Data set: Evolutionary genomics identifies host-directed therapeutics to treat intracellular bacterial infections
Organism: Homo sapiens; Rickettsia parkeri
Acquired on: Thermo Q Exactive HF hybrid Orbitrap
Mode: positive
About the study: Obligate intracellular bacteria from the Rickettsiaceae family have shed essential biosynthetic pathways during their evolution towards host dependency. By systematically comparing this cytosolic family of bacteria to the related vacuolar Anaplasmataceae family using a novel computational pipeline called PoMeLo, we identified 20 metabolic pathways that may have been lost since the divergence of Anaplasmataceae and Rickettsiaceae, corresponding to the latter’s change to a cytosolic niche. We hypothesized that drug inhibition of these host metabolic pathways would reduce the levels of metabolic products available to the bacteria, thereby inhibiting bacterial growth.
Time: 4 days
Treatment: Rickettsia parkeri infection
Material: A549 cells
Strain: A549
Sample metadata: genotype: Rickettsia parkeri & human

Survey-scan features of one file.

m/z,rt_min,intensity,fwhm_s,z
330.2079,9.99,1.5e6,3,2
135.1015,9.99,7.5e5,4,-
216.1525,9.99,7.1e5,4,2
95.0492,10.00,9.9e5,8,-
214.1469,10.00,2.7e5,7,-
422.7066,10.01,1.6e6,3,2
469.2700,10.01,6.1e5,4,2
857.2694,10.01,3.7e5,3,-
173.1341,10.01,2.8e5,3,-
652.3154,10.01,2.4e5,3,-
779.4275,10.02,3.3e5,2,-
779.6103,10.02,3.1e5,5,-
779.7009,10.02,2.4e5,8,-
298.0524,10.02,8.9e5,3,-
214.1009,10.02,6.3e5,12,-
589.0447,10.03,5.6e5,3,1
306.1972,10.03,3.3e5,3,2
473.1992,10.03,2.8e5,3,-
118.0862,10.04,1.6e6,4,-
567.0621,10.04,9.4e5,3,1
97.0284,10.04,3.9e5,3,-
184.0655,10.04,2.9e5,5,-
422.0357,10.04,2.6e6,4,1
93.0738,10.04,1.0e6,8,-
64.8975,10.04,5.4e5,3,-
665.0390,10.04,4.8e5,3,1
184.0829,10.04,3.7e5,3,-
443.7588,10.04,3.4e5,3,2
64.8986,10.04,2.8e5,3,-
640.0778,10.04,2.5e5,3,-
261.0368,10.05,1.2e6,4,1
110.0086,10.05,8.0e5,1,-
273.1738,10.05,4.9e5,4,2
292.0425,10.05,3.6e5,3,-
288.8311,10.05,2.5e5,2,-
156.5926,10.06,7.9e5,4,-
589.0297,10.06,2.9e5,3,-
505.2558,10.06,2.4e5,4,2
475.9522,10.07,9.4e5,3,3
713.4245,10.07,4.2e5,3,2
